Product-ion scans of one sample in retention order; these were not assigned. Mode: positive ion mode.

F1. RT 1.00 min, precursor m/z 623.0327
moz = [540.006,623.031,477.990,558.018,455.990,393.973,475.996,413.981,541.007,415.974,351.959,331.957,333.948,457.983]
int = [1000,740,357,336,180,179,151,139,122,107,90,76,72,62]

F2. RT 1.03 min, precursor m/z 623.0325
moz = [540.004,623.033,477.991,558.018,455.990,393.974,415.972,475.994,413.974,331.954,541.005,457.978,289.944,309.950]
int = [1000,908,377,296,209,205,155,152,108,97,95,74,60,55]

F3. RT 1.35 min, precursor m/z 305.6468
moz = [110.068,84.040,215.139,221.103,249.097,70.061,176.081,267.108,102.051,166.058,250.084,167.081,169.132,111.064]
int = [1000,606,373,354,189,184,172,167,146,89,82,81,74,73]

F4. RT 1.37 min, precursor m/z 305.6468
moz = [110.068,84.040,221.103,215.137,176.080,267.111,169.132,102.051,204.076,70.058,166.059,249.098,156.076,84.076]
int = [1000,741,384,246,181,170,161,147,134,128,114,82,78,75]

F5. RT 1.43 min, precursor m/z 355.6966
moz = [129.100,110.067,84.076,102.050,84.040,70.061,240.132,239.113,86.091,147.111,244.168,258.147,116.067,215.139]
int = [1000,547,401,217,191,189,178,175,174,130,126,125,123,119]

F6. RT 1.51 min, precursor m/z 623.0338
moz = [623.034,540.007,558.020,477.991,393.972,475.994,455.989,413.975,331.956,351.958,415.971,541.007,353.957,395.964]
int = [1000,942,447,392,350,326,201,139,121,120,111,101,92,69]

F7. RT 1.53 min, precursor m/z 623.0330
moz = [540.006,623.032,477.988,558.020,393.972,475.996,455.986,331.953,413.978,415.975,289.943,351.961,541.004,353.959]
int = [1000,830,394,286,282,259,220,203,174,121,115,78,70,63]

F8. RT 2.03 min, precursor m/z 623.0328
moz = [540.007,623.033,477.992,558.015,393.973,475.993,455.990,413.975,415.974,351.963,331.954,541.008,457.992,269.939]
int = [1000,685,408,320,303,296,243,230,172,131,113,99,83,71]

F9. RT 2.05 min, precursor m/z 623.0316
moz = [540.007,623.033,558.016,477.993,393.973,475.994,455.989,415.975,413.978,541.008,331.954,373.960,269.941,457.988]
int = [1000,846,390,380,267,240,208,180,153,147,141,70,69,66]

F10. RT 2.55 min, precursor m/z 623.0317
moz = [540.007,623.034,477.991,558.016,475.995,393.968,331.960,415.972,413.979,455.991,289.946,541.002,311.945,290.929]
int = [1000,705,374,323,275,234,167,161,159,143,129,126,78,76]

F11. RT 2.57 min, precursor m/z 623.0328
moz = [540.008,623.033,477.992,558.018,393.972,413.981,475.990,455.990,415.971,541.001,331.957,351.958,269.939,478.985]
int = [1000,892,425,407,284,266,250,182,134,127,120,120,92,81]

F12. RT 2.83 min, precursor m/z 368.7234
moz = [129.100,226.154,84.076,70.060,244.165,199.107,86.091,141.100,84.041,102.051,131.079,130.086,227.106,195.111]
int = [1000,409,388,236,230,131,93,85,84,83,78,77,71,70]

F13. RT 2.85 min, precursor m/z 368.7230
moz = [129.100,84.076,244.167,226.154,70.060,136.074,110.068,147.112,130.106,199.105,209.129,227.106,120.076,214.137]
int = [1000,357,322,317,311,244,159,130,95,88,87,84,83,78]

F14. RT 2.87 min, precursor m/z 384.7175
moz = [244.166,183.147,70.060,173.091,155.079,84.040,102.052,129.099,147.110,211.143,110.065,325.184,358.212,86.093]
int = [1000,464,446,388,369,337,312,272,248,198,183,139,139,135]

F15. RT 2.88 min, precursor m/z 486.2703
moz = [155.080,127.084,380.231,129.101,244.130,70.060,283.174,195.112,98.056,126.052,186.125,110.069,477.279,312.182]
int = [1000,937,641,483,477,403,311,289,255,196,185,178,167,166]

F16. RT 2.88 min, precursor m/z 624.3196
moz = [622.029,540.006,477.994,558.013]
int = [1000,142,51,43]

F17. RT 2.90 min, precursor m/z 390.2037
moz = [110.068,129.099,70.060,84.076,130.084,234.142,147.111,86.092,348.167,84.040,321.177,102.053,111.069,183.113]
int = [1000,289,270,255,214,208,181,160,134,130,98,91,83,83]

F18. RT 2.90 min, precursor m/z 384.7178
moz = [244.165,70.060,183.150,102.051,155.080,173.091,129.099,325.189,84.040,147.110,211.142,358.211,136.073,341.183]
int = [1000,412,386,384,368,343,338,301,295,263,246,176,169,144]

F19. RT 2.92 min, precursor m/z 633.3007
moz = [110.068,155.089,266.124,249.098,70.060,185.164,86.092,127.084,129.100,202.081,221.108,72.076,101.067,102.052]
int = [1000,621,300,273,255,239,229,224,206,169,127,127,119,119]

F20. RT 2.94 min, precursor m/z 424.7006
moz = [120.078,255.145,343.211,70.061,129.100,175.118,136.073,121.083,110.067,103.050,159.073,191.119,113.067,173.056]
int = [1000,309,131,111,110,104,101,100,93,90,85,84,73,70]

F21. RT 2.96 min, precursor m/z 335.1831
moz = [281.126,263.115,235.118,124.085,264.099,320.137,102.051,72.076,120.062,209.103,282.127,253.131,74.054,180.074]
int = [1000,295,286,279,257,223,189,185,180,168,158,152,129,126]

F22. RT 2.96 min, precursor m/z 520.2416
moz = [120.078,520.242,147.111,129.099,294.182,130.083,84.076,110.067,197.128,86.093,102.053,195.074,84.039,231.100]
int = [1000,553,457,437,407,378,252,189,159,128,123,118,105,93]

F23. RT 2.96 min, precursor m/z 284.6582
moz = [281.125,263.113,235.118,124.085,264.099,180.077,72.076,253.131,190.099,86.092,129.100,118.083,282.126,208.109]
int = [1000,665,618,535,290,241,238,226,166,163,153,151,136,130]

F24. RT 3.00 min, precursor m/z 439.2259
moz = [110.068,215.138,70.060,72.076,143.116,227.104,396.153,356.147,199.108,267.111,221.103,378.145,239.113,334.188]
int = [1000,477,447,343,308,306,217,196,185,178,177,104,103,98]

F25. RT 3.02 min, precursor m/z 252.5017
moz = [241.130,175.118,86.092,70.059,223.119,84.077,112.084,129.097,130.096,138.066,242.131,115.083,176.117,116.066]
int = [1000,664,517,413,362,262,250,196,191,138,124,121,114,113]

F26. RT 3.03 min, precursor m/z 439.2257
moz = [110.068,215.138,143.116,70.060,199.105,396.154,72.076,221.104,227.103,267.111,354.173,424.149,356.149,378.140]
int = [1000,682,403,383,343,301,300,296,256,216,214,202,196,178]

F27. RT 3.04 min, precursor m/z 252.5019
moz = [241.129,175.118,86.092,70.060,129.099,84.075,223.117,185.102,116.068,199.108,158.091,115.085,120.078,240.145]
int = [1000,473,294,143,139,130,129,124,117,109,106,102,94,84]

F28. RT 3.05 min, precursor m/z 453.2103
moz = [120.078,177.101,255.146,70.061,86.092,129.099,110.067,343.212,115.084,195.089,136.070,272.172,158.088,205.098]
int = [1000,966,374,292,266,244,226,213,190,172,130,127,121,121]

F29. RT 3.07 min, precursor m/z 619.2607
moz = [540.009,558.018,477.991,230.075,393.972,475.997,455.986,359.120,102.052,202.084,243.138,351.957,129.099,84.039]
int = [1000,403,350,294,250,230,226,195,189,155,135,133,127,122]

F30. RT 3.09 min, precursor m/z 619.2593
moz = [540.005,477.990,558.020,230.077,455.989,476.002,393.972,415.976,102.051,413.974,244.133,132.099,185.055,127.083]
int = [1000,503,402,378,231,220,209,194,194,183,178,174,166,160]

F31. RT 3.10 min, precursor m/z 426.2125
moz = [244.164,102.052,136.074,70.060,217.082,237.124,120.079,84.040,147.111,129.100,245.077,181.060,88.036,231.099]
int = [1000,678,646,572,548,539,479,402,386,343,292,253,235,231]

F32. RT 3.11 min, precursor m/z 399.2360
moz = [286.152,399.239,197.128,209.092,287.155,113.068,86.093,159.075,129.099,268.139,271.177,215.136,227.103,240.144]
int = [1000,676,304,250,210,191,161,157,133,129,111,102,100,93]

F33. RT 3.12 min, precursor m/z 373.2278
moz = [129.100,86.092,201.122,84.077,240.135,156.101,141.099,260.199,222.125,88.035,101.103,110.065,258.143,132.099]
int = [1000,539,525,395,327,132,99,95,87,85,82,78,76,73]

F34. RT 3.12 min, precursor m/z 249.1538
moz = [84.076,129.099,86.091,240.134,243.169,195.116,85.034,88.035,241.139,110.021,222.123,130.101,141.098,201.125]
int = [1000,689,305,265,117,93,88,84,81,77,77,77,77,77]

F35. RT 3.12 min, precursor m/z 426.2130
moz = [244.167,217.082,86.093,237.122,129.100,102.051,136.071,84.039,245.168,245.077,110.067,84.076,172.060,70.061]
int = [1000,568,403,362,352,336,307,272,250,243,239,221,172,171]

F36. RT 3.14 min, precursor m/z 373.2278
moz = [129.099,84.076,201.121,86.092,240.134,260.197,156.100,88.035,130.104,120.076,141.100,202.127,243.168,183.111]
int = [1000,563,480,395,343,188,151,87,79,68,65,63,62,54]

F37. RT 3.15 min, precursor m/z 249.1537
moz = [129.100,84.076,86.092,240.135,141.099,110.021,85.035,113.104,201.124,85.081,241.120,111.089,139.085,132.099]
int = [1000,862,301,163,110,104,100,94,88,70,70,61,59,59]

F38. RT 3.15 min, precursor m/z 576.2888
moz = [110.068,348.169,129.100,320.174,576.289,234.145,321.175,229.154,371.158,147.110,213.088,130.083,70.060,349.169]
int = [1000,437,260,257,242,207,179,156,137,133,131,127,125,116]

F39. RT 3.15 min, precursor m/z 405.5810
moz = [129.100,84.076,86.092,110.069,70.061,240.135,112.081,197.165,102.051,244.167,136.072,120.076,84.041,130.105]
int = [1000,553,331,219,198,164,145,143,139,133,125,114,110,100]

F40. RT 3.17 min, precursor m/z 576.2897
moz = [110.068,348.168,320.173,129.101,576.293,321.176,84.077,371.154,86.092,229.153,130.083,213.086,70.060,147.111]
int = [1000,409,275,197,172,162,155,146,144,137,134,121,110,110]

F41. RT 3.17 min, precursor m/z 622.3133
moz = [540.009,203.102,477.993,558.021,475.995,455.990,70.061,393.971,129.102,351.962,231.097,110.069,415.970,413.981]
int = [1000,933,425,338,234,210,173,165,164,131,126,105,101,97]

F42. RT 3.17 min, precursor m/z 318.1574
moz = [129.100,84.077,120.078,110.065,102.052,136.070,84.041,86.093,116.068,201.111,70.060,209.130,88.035,157.073]
int = [1000,215,208,151,143,140,123,117,89,80,78,76,72,72]

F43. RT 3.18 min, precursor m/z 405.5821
moz = [129.099,84.076,86.092,145.094,240.135,197.164,102.052,110.068,136.071,70.059,112.085,258.153,84.040,120.078]
int = [1000,347,178,141,120,108,106,106,96,92,81,72,68,63]

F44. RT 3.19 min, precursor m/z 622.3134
moz = [540.008,203.102,477.991,558.022,475.993,455.991,231.097,393.972,413.977,541.012,289.944,415.976,70.060,230.111]
int = [1000,844,394,342,336,307,245,222,209,169,166,164,161,160]

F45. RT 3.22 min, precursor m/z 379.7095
moz = [136.074,159.112,235.146,147.111,310.176,129.100,86.091,72.076,215.142,84.076,70.060,137.076,263.141,130.082]
int = [1000,799,345,229,215,195,137,117,114,101,95,91,83,80]

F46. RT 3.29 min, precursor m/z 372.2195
moz = [129.098,173.127,229.156,86.092,186.121,84.076,70.060,130.102,128.107,84.040,110.067,129.063,120.079,187.105]
int = [1000,700,610,575,276,271,224,207,157,155,131,101,95,91]

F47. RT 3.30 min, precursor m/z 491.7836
moz = [244.166,86.092,325.186,203.102,183.149,231.097,187.143,197.126,142.120,358.209,211.142,291.147,70.061,129.100]
int = [1000,791,657,586,447,444,437,361,350,333,323,288,268,215]

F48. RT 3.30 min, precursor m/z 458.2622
moz = [215.139,86.093,70.059,272.162,129.100,291.145,120.077,72.076,84.079,216.141,110.070,136.076,229.154,230.074]
int = [1000,242,208,130,123,121,106,104,102,100,83,73,65,61]

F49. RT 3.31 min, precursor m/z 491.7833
moz = [86.092,244.165,325.189,183.148,231.096,211.142,358.208,187.143,341.181,203.102,70.061,169.095,197.129,291.148]
int = [1000,685,383,351,276,274,239,210,204,202,193,167,166,157]

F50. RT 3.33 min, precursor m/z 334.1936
moz = [239.114,136.073,251.104,322.151,70.060,147.112,195.087,130.085,169.132,110.068,146.058,221.101,278.153,86.092]
int = [1000,600,374,290,281,258,242,231,224,215,208,207,187,177]

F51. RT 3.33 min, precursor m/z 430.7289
moz = [201.123,86.092,400.196,141.101,312.132,156.101,229.118,202.124,383.171,129.100,120.079,84.038,120.062,115.082]
int = [1000,290,182,145,135,124,119,105,104,102,101,92,82,79]

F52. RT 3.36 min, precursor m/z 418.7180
moz = [187.143,86.092,120.078,172.071,101.068,110.068,305.160,142.122,70.061,102.049,84.078,84.041,129.100,127.045]
int = [1000,469,200,171,169,140,137,137,134,129,113,110,107,93]

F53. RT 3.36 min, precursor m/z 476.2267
moz = [201.123,86.092,129.100,187.069,202.126,84.076,102.051,294.184,159.076,147.111,156.100,120.079,183.112,184.095]
int = [1000,270,228,179,135,117,112,105,102,95,89,87,87,82]

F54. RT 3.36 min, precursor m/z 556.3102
moz = [230.113,214.118,86.091,186.122,70.059,72.077,279.130,136.073,155.079,213.088,203.120,193.096,231.116,133.057]
int = [1000,533,226,185,176,158,148,144,135,121,105,103,99,98]

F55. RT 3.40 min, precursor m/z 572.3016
moz = [129.100,203.103,70.060,231.098,185.091,313.190,442.229,216.135,240.134,140.069,84.076,230.112,86.093,102.052]
int = [1000,726,542,540,389,338,338,296,255,242,233,219,217,210]

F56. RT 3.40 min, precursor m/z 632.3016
moz = [203.103,266.114,172.058,301.104,363.167,335.176,70.060,259.093,448.259,102.051,476.253,430.151,84.040,86.093]
int = [1000,838,381,360,339,327,318,259,229,197,195,156,144,125]

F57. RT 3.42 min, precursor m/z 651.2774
moz = [129.100,213.085,226.120,344.128,544.208,84.078,102.052,244.127,651.274,258.145,415.169,332.130,84.039,184.108]
int = [1000,277,257,246,245,221,178,160,152,144,143,125,118,117]

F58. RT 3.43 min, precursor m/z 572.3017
moz = [129.099,203.101,70.060,231.098,442.231,216.135,185.091,313.187,84.077,86.093,102.051,74.054,424.219,140.068]
int = [1000,927,609,431,306,280,276,266,263,226,226,221,195,174]

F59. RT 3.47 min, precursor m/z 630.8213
moz = [215.138,136.073,70.060,86.091,216.142,230.114,335.168,101.068,266.113,172.070,84.076,203.107,216.099,127.046]
int = [1000,222,181,121,92,88,85,79,75,72,69,64,60,60]

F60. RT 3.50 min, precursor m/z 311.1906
moz = [110.068,235.118,86.091,166.058,157.132,209.104,207.123,162.100,181.109,70.060,236.121,120.077,84.078,111.071]
int = [1000,549,524,301,287,279,233,153,151,107,96,82,81,77]

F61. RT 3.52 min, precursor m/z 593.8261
moz = [229.117,129.100,86.093,183.110,84.077,84.040,102.051,483.328,230.115,101.066,118.082,455.337,397.734,241.081]
int = [1000,783,669,577,560,559,468,441,440,346,299,298,284,281]

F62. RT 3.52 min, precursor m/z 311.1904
moz = [110.067,235.119,86.092,207.123,209.104,166.061,157.130,181.110,162.100,120.077,70.060,129.102,111.074,158.137]
int = [1000,655,513,322,303,242,225,168,146,104,89,79,70,65]

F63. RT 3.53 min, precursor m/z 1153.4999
moz = [1153.501,860.365,644.292,941.344,988.422,731.326,432.138,842.349,989.424,626.261,294.147,942.351,739.296,519.172]
int = [1000,275,264,254,251,216,155,142,136,126,116,112,106,105]

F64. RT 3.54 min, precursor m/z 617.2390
moz = [185.164,86.092,540.008,120.077,166.083,558.021,213.160,277.121,477.986,455.988,72.075,101.068,186.165,428.149]
int = [1000,788,595,472,373,346,324,288,251,219,206,205,193,186]

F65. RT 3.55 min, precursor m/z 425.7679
moz = [110.068,223.156,242.151,178.132,86.092,175.119,251.153,214.155,425.772,111.070,136.072,313.188,271.179,197.127]
int = [1000,404,272,249,208,164,161,151,117,107,102,101,95,87]

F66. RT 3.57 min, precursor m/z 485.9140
moz = [120.078,166.084,129.099,436.267,84.040,86.092,110.068,102.052,84.076,213.089,101.067,70.060,314.135,167.089]
int = [1000,404,356,317,303,274,268,251,242,172,166,162,154,135]

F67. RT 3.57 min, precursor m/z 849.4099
moz = [849.410,348.167,502.251,110.067,560.250,320.172,314.134,503.257,290.172,349.172,213.085,484.243,639.314,621.298]
int = [1000,648,608,238,222,183,173,138,117,112,110,85,85,81]

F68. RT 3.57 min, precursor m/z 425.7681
moz = [110.067,86.092,348.169,223.154,178.132,242.146,120.078,70.060,136.073,111.074,320.175,84.078,129.100,175.119]
int = [1000,419,214,207,151,149,138,119,110,110,87,82,81,81]

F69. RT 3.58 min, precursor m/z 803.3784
moz = [415.256,668.289,555.204,311.135,573.213,242.113,245.077,371.118,217.081,224.104,327.201,185.092,424.220,280.164]
int = [1000,590,575,493,394,388,388,386,358,334,305,281,267,265]

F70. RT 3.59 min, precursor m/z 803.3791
moz = [415.257,668.288,311.137,555.204,185.091,245.076,242.113,573.216,371.123,167.081,424.226,224.102,803.381,280.165]
int = [1000,904,757,715,559,523,495,474,472,470,455,396,372,354]

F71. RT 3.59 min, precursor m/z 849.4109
moz = [849.411,348.166,502.252,110.068,320.171,213.087,661.299,560.248,503.256,349.169,484.239,290.171,314.136,371.157]
int = [1000,956,812,459,282,243,234,212,159,155,153,139,139,113]

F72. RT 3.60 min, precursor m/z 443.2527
moz = [215.139,86.092,229.156,187.107,70.060,216.140,110.067,120.077,129.102,84.076,200.140,136.075,230.158,72.080]
int = [1000,600,588,365,202,192,177,160,144,134,106,100,95,87]

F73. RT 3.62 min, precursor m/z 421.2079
moz = [129.099,136.074,186.123,70.060,86.092,284.126,84.077,155.081,120.076,124.084,187.139,225.105,127.084,300.161]
int = [1000,610,562,548,538,443,440,305,279,235,175,150,139,136]

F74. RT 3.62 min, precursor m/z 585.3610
moz = [585.362,248.162,86.093,129.100,147.110,230.150,439.258,84.078,197.128,338.208,361.249,567.350,130.084,215.138]
int = [1000,849,568,481,382,279,209,205,181,166,163,137,133,119]

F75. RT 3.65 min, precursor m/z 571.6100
moz = [229.155,245.078,230.157,70.060,217.082,227.066,199.071]
int = [1000,232,114,95,93,77,54]

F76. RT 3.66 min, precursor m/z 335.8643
moz = [84.077,120.078,129.100,86.092,84.041,147.109,328.131,130.085,244.128,226.117,209.092,217.099,175.087,181.095]
int = [1000,763,477,365,285,249,237,213,147,141,130,124,110,105]

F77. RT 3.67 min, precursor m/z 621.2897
moz = [540.007,217.082,477.990,245.078,136.074,558.016,226.155,129.099,237.124,393.971,328.113,201.119,455.988,286.142]
int = [1000,776,437,406,391,373,365,347,345,265,237,235,233,230]

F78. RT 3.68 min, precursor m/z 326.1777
moz = [201.122,288.202,74.055,305.162,86.092,175.117,253.167,112.083,120.078,84.041,322.189,289.207,189.086,115.084]
int = [1000,997,589,486,477,427,353,295,290,289,225,195,164,162]

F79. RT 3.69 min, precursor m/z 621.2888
moz = [540.005,477.987,558.021,393.973,455.990,475.994,413.979,415.970,541.016,331.956,328.117,120.077,217.082,351.962]
int = [1000,524,477,300,300,251,234,206,184,170,153,141,136,131]

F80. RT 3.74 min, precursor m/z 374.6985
moz = [129.099,229.154,120.078,70.060,84.076,102.051,84.038,217.083,181.059,88.034,86.092,154.047,197.129,230.152]
int = [1000,713,477,370,307,259,225,224,200,186,181,146,146,131]

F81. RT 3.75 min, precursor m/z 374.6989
moz = [129.100,229.154,120.078,84.076,102.051,217.082,70.060,86.092,88.034,181.060,84.040,130.103,157.060,154.048]
int = [1000,891,556,385,372,371,311,304,248,230,205,160,149,140]

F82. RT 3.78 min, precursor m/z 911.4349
moz = [258.145,371.232,86.093,293.115,231.099,534.295,136.074,376.187,422.159,230.150,259.146,541.211,249.109,523.201]
int = [1000,425,311,292,271,269,237,207,207,198,193,182,152,147]

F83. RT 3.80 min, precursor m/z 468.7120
moz = [159.089,170.058,129.100,132.078,130.063,104.049,84.077,240.135,86.091,260.196,190.067,160.093,231.063,285.089]
int = [1000,667,452,421,274,204,179,153,148,137,134,118,96,74]

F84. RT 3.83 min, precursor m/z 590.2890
moz = [136.073,239.112,182.081,322.152,340.162,165.052,439.232,110.068,421.221,193.098,102.051,240.115,296.135,348.168]
int = [1000,544,367,297,289,220,180,164,162,147,138,107,101,100]

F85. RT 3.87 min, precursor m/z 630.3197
moz = [136.073,129.099,137.076,226.119,86.092,265.120,281.150,240.138,155.079,70.060,120.078,102.052,355.192,288.082]
int = [1000,193,117,115,114,102,102,89,85,79,75,75,68,67]

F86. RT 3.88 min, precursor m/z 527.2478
moz = [276.041,86.093,120.079,263.141,185.129,110.068,201.122,70.060,226.154,136.074,171.110,300.153,102.051,314.176]
int = [1000,278,197,179,165,145,145,125,113,105,95,85,83,83]

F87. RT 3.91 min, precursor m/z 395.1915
moz = [201.123,86.092,120.078,156.101,202.128,110.068,70.060,166.087,225.098,141.101,184.095,140.066,84.040,136.070]
int = [1000,350,298,265,248,186,182,177,156,118,109,70,67,65]

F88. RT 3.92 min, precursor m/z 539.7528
moz = [188.070,345.169,235.120,136.075,70.059,110.066,146.058,101.068,159.090,226.118,86.092,355.168,346.169,183.148]
int = [1000,453,382,299,286,269,250,249,214,197,187,183,165,161]

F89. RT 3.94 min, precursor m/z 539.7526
moz = [188.069,136.074,235.120,345.169,86.092,70.060,84.040,110.069,120.077,146.060,226.119,159.090,363.181,101.066]
int = [1000,667,589,524,410,385,354,314,301,280,267,232,204,203]

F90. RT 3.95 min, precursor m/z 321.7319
moz = [86.092,143.115,147.111,130.083,246.182,199.181,129.098,185.164,227.176,84.078,228.976,130.999,72.078,171.110]
int = [1000,490,434,296,275,265,213,156,131,115,60,56,56,51]

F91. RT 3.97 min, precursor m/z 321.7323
moz = [86.092,143.116,199.178,246.181,130.085,147.113,225.096,110.069,227.176,84.076,72.077,185.163,228.971,148.114]
int = [1000,423,255,242,232,215,202,180,140,135,71,63,59,56]

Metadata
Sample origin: Homo sapiens
Acquired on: maXis
Preparation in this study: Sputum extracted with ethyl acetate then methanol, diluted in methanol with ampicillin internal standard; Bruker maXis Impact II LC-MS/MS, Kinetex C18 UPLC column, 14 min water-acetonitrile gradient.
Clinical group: cystic fibrosis
Material: sputum
Extract: ethyl acetate and methanol
Method: Bruker maXis Impact II, C18 reversed-phase LC-MS/MS
Project: Longitudinal CF Sputum Samples
MassIVE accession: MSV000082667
